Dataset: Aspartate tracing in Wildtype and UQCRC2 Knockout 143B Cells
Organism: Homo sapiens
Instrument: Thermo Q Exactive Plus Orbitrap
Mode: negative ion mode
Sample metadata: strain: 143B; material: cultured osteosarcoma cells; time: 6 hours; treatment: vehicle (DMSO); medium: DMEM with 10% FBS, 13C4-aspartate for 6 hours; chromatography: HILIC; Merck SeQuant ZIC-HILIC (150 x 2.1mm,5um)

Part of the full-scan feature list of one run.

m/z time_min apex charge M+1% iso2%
114.934 9.46 2.9e4 - - -
344.032 9.46 2.8e4 - - -
186.084 9.46 2.4e4 - - -
227.992 9.46 2.3e4 - - -
203.066 9.48 8.7e4 - - -
157.129 9.48 8.0e4 - - -
178.959 9.48 6.0e4 - - -
168.027 9.48 5.6e4 - - -
121.051 9.48 5.6e4 - - -
190.972 9.48 4.8e4 - - -
380.078 9.48 4.8e4 - - -
137.034 9.48 4.6e4 - - -
136.050 9.48 4.0e4 - - -
181.086 9.48 4.0e4 - - -
498.057 9.48 3.8e4 1 18 -
141.018 9.48 3.8e4 - - -
116.034 9.48 3.8e4 - - -
192.102 9.48 3.7e4 - - -
94.992 9.48 3.7e4 - - -
297.106 9.48 3.7e4 - - -
122.984 9.48 3.2e4 - - -
221.154 9.48 3.1e4 - - -
200.941 9.48 3.0e4 - - -
198.113 9.48 2.6e4 - - -
143.914 9.48 2.6e4 - - -
350.040 9.48 2.5e4 - - -
126.091 9.48 2.4e4 - - -
76.990 9.48 2.3e4 - - -
154.946 9.51 1.0e5 - - -
257.114 9.51 6.2e4 1 25 -
133.051 9.51 4.5e4 - - -
136.890 9.51 4.5e4 - - -
78.965 9.51 4.2e4 - - -
168.049 9.51 3.6e4 - - -
234.872 9.51 3.6e4 - - -
149.055 9.51 3.4e4 - - -
180.957 9.51 3.0e4 - - -
124.050 9.51 2.6e4 - - -
82.953 9.51 2.6e4 - - -
350.028 9.51 2.3e4 - - -
172.957 9.53 1.8e5 - - -
229.082 9.53 1.7e5 1 13 -
260.088 9.53 1.3e5 1 17 -
134.893 9.53 1.2e5 - - -
157.115 9.53 8.0e4 - - -
240.870 9.53 6.0e4 - - -
328.046 9.53 4.7e4 1 16 21
276.128 9.53 4.4e4 - - -
132.983 9.53 4.0e4 - - -
171.040 9.53 3.4e4 - - -
406.902 9.53 3.3e4 1 19 -
133.086 9.53 2.9e4 - - -
237.134 9.53 2.7e4 - - -
184.061 9.53 2.6e4 - - -
186.025 9.53 2.6e4 - - -
214.189 9.53 2.5e4 - - -
233.077 9.55 1.9e5 1 10 -
328.058 9.55 1.5e5 1 13 6
74.992 9.55 1.4e5 - - -
208.934 9.55 6.3e4 - - -
90.932 9.55 5.4e4 - - -
272.883 9.55 4.3e4 - - -
102.026 9.55 4.0e4 - - -
232.924 9.55 3.6e4 - - -
237.871 9.55 3.2e4 - - -
167.043 9.55 2.9e4 - - -
99.924 9.55 2.7e4 - - -
238.870 9.56 3.4e4 - - -
219.061 9.58 7.1e4 - - -
125.899 9.58 6.7e4 - - -
154.997 9.58 6.2e4 - - -
239.016 9.58 6.0e4 - - -
195.905 9.58 5.3e4 - - -
105.044 9.58 5.3e4 - - -
118.040 9.58 5.2e4 - - -
122.035 9.58 5.1e4 - - -
117.927 9.58 5.0e4 - - -
130.040 9.58 4.9e4 - - -
185.056 9.58 4.5e4 - - -
347.039 9.58 3.9e4 - - -
155.064 9.58 2.7e4 - - -
239.871 9.58 2.4e4 - - -
203.019 9.60 7.3e4 - - -
306.989 9.60 6.6e4 - - -
270.968 9.60 6.5e4 - - -
156.102 9.60 4.3e4 - - -
384.966 9.60 3.3e4 - - -
148.023 9.60 2.8e4 - - -
128.070 9.60 2.6e4 - - -
536.095 9.61 6.0e4 1 19 -
348.970 9.61 3.9e4 - - -
312.891 9.61 3.6e4 - - -
399.009 9.63 1.1e5 1 10 -
216.915 9.63 9.1e4 - - -
234.913 9.63 9.0e4 - - -
459.031 9.63 8.2e4 - - -
328.937 9.63 6.8e4 - - -
118.950 9.63 5.6e4 - - -
386.955 9.63 5.4e4 - - -
274.872 9.63 5.4e4 - - -
280.035 9.63 4.9e4 - - -
326.934 9.63 4.9e4 - - -
252.924 9.63 4.7e4 - - -
426.035 9.63 4.5e4 - - -
211.170 9.63 3.5e4 - - -
446.009 9.63 3.1e4 - - -
276.895 9.63 2.7e4 - - -
308.923 9.63 2.5e4 - - -
157.186 9.63 2.3e4 - - -
356.861 9.63 5.9e4 - - -
260.024 9.63 4.6e4 - - -
350.934 9.63 4.6e4 - - -
284.947 9.63 4.0e4 - - -
523.998 9.63 3.0e4 - - -
555.203 9.63 2.9e4 - - -
541.187 9.63 2.4e4 - - -
439.085 9.63 2.4e4 - - -
404.053 9.65 1.1e5 1 12 -
314.880 9.65 1.1e5 - - -
125.899 9.65 6.8e4 - - -
296.869 9.65 6.3e4 - - -
255.912 9.65 4.0e4 - - -
238.898 9.65 3.3e4 - - -
336.876 9.65 3.2e4 - - -
434.851 9.66 7.7e4 1 18 9
552.803 9.66 7.3e4 1 24 16
394.846 9.66 6.2e4 - - -
532.827 9.66 4.5e4 - - -
454.839 9.66 4.4e4 - - -
237.902 9.66 4.0e4 - - -
544.910 9.66 2.6e4 - - -
472.836 9.66 2.4e4 - - -
198.917 9.68 1.6e5 - - -
96.959 9.68 8.1e4 - - -
314.893 9.68 7.7e4 - - -
406.034 9.68 4.6e4 - - -
133.086 9.68 3.1e4 - - -
502.030 9.68 2.6e4 - - -
120.044 9.68 2.4e4 - - -
476.806 9.68 2.4e4 - - -
448.911 9.68 5.8e4 - - -
296.882 9.68 4.2e4 - - -
322.044 9.68 2.7e4 - - -
480.982 9.70 1.1e5 1 15 -
157.115 9.70 8.0e4 - - -
194.936 9.70 7.2e4 - - -
179.883 9.70 5.8e4 - - -
287.995 9.70 4.9e4 - - -
194.899 9.70 4.4e4 - - -
164.115 9.70 3.0e4 - - -
424.965 9.70 2.8e4 - - -
448.815 9.70 2.6e4 - - -
510.844 9.70 6.5e4 - - -
573.965 9.70 2.8e4 - - -
597.912 9.70 2.6e4 - - -
576.760 9.70 2.5e4 - - -
157.129 9.72 7.7e4 - - -
330.879 9.72 6.4e4 - - -
110.974 9.72 6.0e4 - - -
475.989 9.72 4.7e4 - - -
446.820 9.72 4.5e4 - - -
504.011 9.72 4.5e4 - - -
150.001 9.72 4.3e4 - - -
170.081 9.72 3.5e4 - - -
109.028 9.72 2.8e4 - - -
296.894 9.72 2.6e4 - - -
308.057 9.73 1.6e5 - - -
534.804 9.73 9.8e4 - - -
414.867 9.73 7.0e4 - - -
380.944 9.73 2.6e4 - - -
356.999 9.75 9.5e4 - - -
78.980 9.75 4.2e4 - - -
149.060 9.75 3.5e4 - - -
102.063 9.75 3.5e4 - - -
186.084 9.75 3.5e4 - - -
113.034 9.75 3.2e4 - - -
261.038 9.75 3.0e4 - - -
363.125 9.75 2.5e4 - - -
139.111 9.75 2.3e4 - - -
474.812 9.75 7.1e4 - - -
478.921 9.75 3.6e4 - - -
80.962 9.77 1.6e5 - - -
135.944 9.77 1.5e5 - - -
652.755 9.77 1.0e5 - - -
732.722 9.77 6.5e4 - - -
132.945 9.77 5.6e4 - - -
142.086 9.77 5.6e4 - - -
137.023 9.77 4.9e4 - - -
108.020 9.77 4.4e4 - - -
136.039 9.77 3.5e4 - - -
165.055 9.77 3.3e4 - - -
152.070 9.77 2.9e4 - - -
474.928 9.77 2.9e4 - - -
166.050 9.77 2.7e4 - - -
246.073 9.77 2.5e4 - - -
436.827 9.78 1.9e5 - - -
452.801 9.78 3.5e4 - - -
398.885 9.78 3.4e4 - - -
608.837 9.78 2.3e4 - - -
488.877 9.80 1.8e5 - - -
196.950 9.80 1.8e5 - - -
178.939 9.80 1.7e5 - - -
554.779 9.80 8.7e4 - - -
586.854 9.80 8.6e4 - - -
413.870 9.80 7.3e4 1 27 -
298.858 9.80 6.7e4 - - -
232.989 9.80 6.7e4 - - -
214.070 9.80 5.8e4 - - -
96.999 9.80 5.8e4 - - -
110.023 9.80 5.6e4 - - -
255.221 9.80 5.1e4 - - -
137.939 9.80 5.0e4 - - -
123.055 9.80 4.7e4 - - -
141.054 9.80 4.5e4 - - -
447.817 9.80 4.1e4 - - -
570.910 9.80 4.0e4 - - -
144.065 9.80 3.7e4 - - -
426.818 9.80 3.1e4 - - -
243.196 9.80 2.4e4 - - -
255.215 9.80 2.4e4 - - -
348.843 9.80 2.4e4 - - -
157.058 9.80 2.3e4 - - -
374.956 9.80 9.2e4 1 10 51
510.860 9.80 3.6e4 - - -
684.831 9.80 2.9e4 - - -
456.801 9.80 2.3e4 - - -
266.967 9.82 1.9e5 - - -
96.964 9.82 1.5e5 - - -
319.037 9.82 8.3e4 - - -
276.979 9.82 8.2e4 - - -
634.745 9.82 6.9e4 - - -
96.937 9.82 6.2e4 - - -
97.972 9.82 4.8e4 - - -
388.890 9.82 4.4e4 - - -
84.008 9.82 3.9e4 - - -
278.975 9.82 3.6e4 - - -
447.797 9.82 3.1e4 - - -
550.778 9.82 2.8e4 - - -
282.244 9.82 2.5e4 - - -
668.887 9.82 2.4e4 - - -
125.898 9.84 7.4e4 - - -
150.979 9.84 6.6e4 - - -
103.002 9.84 5.9e4 - - -
428.856 9.84 4.1e4 - - -
294.927 9.84 3.9e4 - - -
234.985 9.84 2.7e4 - - -
412.882 9.87 1.6e5 - - -
96.965 9.87 1.6e5 - - -
133.007 9.87 1.3e5 - - -
74.023 9.87 1.2e5 - - -
472.933 9.87 6.6e4 - - -
145.049 9.87 6.5e4 - - -
136.995 9.87 4.3e4 - - -
117.008 9.87 3.9e4 - - -
364.944 9.87 3.6e4 - - -
254.249 9.87 2.7e4 - - -
211.170 9.87 2.7e4 - - -
611.800 9.87 2.4e4 - - -
299.259 9.87 2.3e4 - - -
632.768 9.87 5.5e4 - - -
133.004 9.89 5.0e4 - - -
136.039 9.89 4.1e4 - - -
144.073 9.89 4.0e4 - - -
612.801 9.89 2.3e4 - - -
157.115 9.92 7.0e4 - - -
167.057 9.92 2.9e4 - - -
97.148 9.92 2.4e4 - - -
125.899 9.94 8.6e4 - - -
117.009 9.94 8.0e4 - - -
96.971 9.97 8.9e4 - - -
114.935 9.97 6.9e4 - - -
126.055 9.97 4.7e4 - - -
96.975 9.97 4.0e4 - - -
105.935 9.97 3.9e4 - - -
90.026 9.97 3.7e4 - - -
111.080 9.97 3.4e4 - - -
81.044 9.97 3.3e4 - - -
297.047 9.97 3.3e4 - - -
268.916 9.97 2.8e4 - - -
308.923 9.97 2.4e4 - - -
723.911 9.99 9.2e4 - - -
279.035 9.99 6.9e4 - - -
118.012 9.99 6.1e4 - - -
261.028 9.99 4.9e4 - - -
157.117 9.99 4.7e4 - - -
213.112 9.99 4.3e4 - - -
139.031 9.99 4.2e4 - - -
274.141 9.99 4.2e4 - - -
140.034 9.99 2.9e4 - - -
97.000 9.99 2.7e4 - - -
235.170 9.99 5.2e4 - - -
72.992 10.01 1.3e5 - - -
157.129 10.01 9.6e4 - - -
92.033 10.01 5.9e4 - - -
99.007 10.01 5.5e4 - - -
127.014 10.01 5.4e4 - - -
143.034 10.01 4.9e4 - - -
232.902 10.01 4.7e4 - - -
603.965 10.01 4.2e4 - - -
195.138 10.01 4.2e4 - - -
82.040 10.01 4.1e4 - - -
225.149 10.01 3.5e4 - - -
97.064 10.01 2.4e4 - - -
229.144 10.01 2.3e4 - - -
290.981 10.02 4.7e4 - - -
308.992 10.02 4.2e4 - - -
495.182 10.02 3.9e4 1 23 -
238.976 10.04 1.5e5 - - -
132.055 10.04 1.5e5 - - -
507.992 10.04 1.0e5 - - -
139.006 10.04 9.6e4 - - -
125.899 10.04 9.3e4 - - -
274.025 10.04 6.0e4 - - -
123.055 10.04 5.6e4 - - -
331.947 10.04 5.3e4 - - -
163.024 10.04 4.5e4 - - -
134.035 10.04 4.4e4 - - -
183.065 10.04 4.1e4 - - -
481.166 10.04 3.8e4 - - -
203.019 10.04 3.6e4 - - -
434.864 10.04 3.4e4 - - -
386.969 10.04 2.9e4 - - -
239.128 10.04 2.4e4 - - -
545.968 10.04 4.2e4 - - -
237.980 10.04 3.8e4 - - -
182.996 10.06 1.8e5 - - -
132.963 10.06 6.6e4 - - -
254.936 10.06 4.6e4 - - -
133.029 10.06 4.5e4 - - -
150.001 10.06 4.3e4 - - -
219.014 10.06 4.0e4 - - -
127.002 10.06 3.9e4 - - -
454.838 10.06 3.5e4 - - -
176.889 10.06 3.1e4 - - -
96.937 10.06 2.3e4 - - -
392.903 10.07 2.7e4 - - -
409.145 10.09 1.2e5 - - -
117.009 10.09 9.6e4 - - -
133.064 10.09 6.0e4 - - -
116.034 10.09 4.7e4 - - -
395.129 10.09 4.5e4 - - -
84.008 10.09 4.0e4 - - -
647.914 10.09 3.2e4 - - -
164.107 10.09 3.0e4 - - -
152.070 10.09 3.0e4 - - -
424.164 10.09 2.9e4 - - -
97.148 10.09 2.5e4 - - -
536.040 10.09 2.5e4 1 33 -
265.148 10.09 1.7e5 - - -
501.878 10.09 5.3e4 - - -
339.199 10.11 1.9e5 - - -
197.894 10.11 1.2e5 - - -
263.475 10.11 1.2e5 - - -
437.176 10.11 6.5e4 - - -
141.018 10.11 6.4e4 - - -
387.010 10.11 4.9e4 - - -
320.067 10.11 3.9e4 - - -
159.029 10.11 3.7e4 - - -
127.050 10.11 3.4e4 - - -
111.080 10.11 3.3e4 - - -
316.954 10.11 2.8e4 - - -
279.163 10.11 2.5e4 - - -
625.934 10.11 1.1e5 1 30 19
74.023 10.13 1.4e5 - - -
423.161 10.13 1.4e5 - - -
203.066 10.13 1.3e5 - - -
157.116 10.13 7.5e4 - - -
91.039 10.13 5.5e4 - - -
123.080 10.13 5.1e4 - - -
105.018 10.13 5.0e4 - - -
151.075 10.13 4.1e4 - - -
100.039 10.13 4.0e4 - - -
236.096 10.13 3.6e4 - - -
165.055 10.13 3.2e4 - - -
321.063 10.14 1.1e5 - - -
299.014 10.14 6.6e4 - - -
266.151 10.14 2.7e4 - - -
305.924 10.14 2.5e4 - - -
535.037 10.16 1.1e5 - - -
157.128 10.16 7.9e4 - - -
163.061 10.16 7.0e4 - - -
296.869 10.16 6.7e4 - - -
529.955 10.16 6.4e4 - - -
369.010 10.16 5.3e4 - - -
340.203 10.16 4.7e4 - - -
215.128 10.16 4.4e4 - - -
379.955 10.16 4.4e4 - - -
219.035 10.16 4.4e4 - - -
81.044 10.16 4.4e4 - - -
140.070 10.16 3.3e4 - - -
119.034 10.16 3.1e4 - - -
263.976 10.16 3.1e4 - - -
285.018 10.16 3.0e4 - - -
77.968 10.16 2.9e4 - - -
164.115 10.16 2.9e4 - - -
211.170 10.16 2.7e4 - - -
281.212 10.16 2.4e4 - - -
491.085 10.16 3.3e4 - - -
403.901 10.16 2.3e4 - - -
281.978 10.18 1.8e5 - - -
